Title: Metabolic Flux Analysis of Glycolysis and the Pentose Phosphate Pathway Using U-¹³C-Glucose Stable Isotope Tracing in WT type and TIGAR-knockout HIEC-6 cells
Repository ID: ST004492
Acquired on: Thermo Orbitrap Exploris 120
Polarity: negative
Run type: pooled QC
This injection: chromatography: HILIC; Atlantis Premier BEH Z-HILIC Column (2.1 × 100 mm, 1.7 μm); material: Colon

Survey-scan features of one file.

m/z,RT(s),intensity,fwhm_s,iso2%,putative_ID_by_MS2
589.5166,22,2.9e5,2,-,
410.1619,22,2.3e5,2,-,
460.2257,22,1.8e5,3,-,
630.4845,22,1.4e6,3,-,
561.4860,22,6.9e5,3,-,
669.4361,22,6.0e5,2,-,
894.6201,22,4.5e5,3,17,
395.2438,22,4.0e5,3,-,
862.5587,22,3.7e5,4,-,
465.2883,22,3.0e5,3,-,
852.6159,22,2.9e5,3,-,
587.5011,22,2.3e5,2,-,
585.5096,22,2.3e5,2,-,
407.1868,22,1.8e5,2,-,
848.5798,22,1.8e5,3,-,
866.5895,23,3.7e6,4,-,C46H86NNaO10P-
864.5745,23,2.0e6,4,-,PC 38:6; C46H80NO8P [M+CH3COO]-
842.5894,23,1.8e6,4,-,
868.6045,23,1.8e6,4,23,
892.6053,23,1.0e6,4,-,PC 40:6; C48H84NO8P [M+CH3COO]-
890.5900,23,9.0e5,4,-,PC 40:7; C48H82NO8P [M+CH3COO]-
559.4705,23,3.8e5,3,-,
450.3589,23,2.4e5,3,-,
854.5885,23,2.0e5,3,-,
411.2382,23,1.8e5,3,-,
818.5900,23,5.7e6,4,13,
816.5748,23,5.2e6,4,-,PC 34:2; C42H80NO8P [M+CH3COO]-
844.6058,23,3.2e6,4,21,PC 36:2; C44H84NO8P [M+CH3COO]-
770.5330,23,3.0e6,4,29,
840.5743,23,2.8e6,4,-,
838.5589,23,1.5e6,4,-,C44H82NNaO10P-
814.5593,23,1.3e6,4,-,PC 34:3; C42H78NO8P [M+CH3COO]-
794.5335,23,9.6e5,4,-,
804.5741,23,8.8e5,4,-,
768.5165,23,8.6e5,4,-,
533.4547,23,8.0e5,3,-,
830.5901,23,6.9e5,4,28,PC 35:2; C43H82NO8P [M+CH3COO]-
824.5818,23,4.8e5,3,-,
786.5301,23,4.2e5,4,-,
1014.8086,23,4.0e5,3,-,
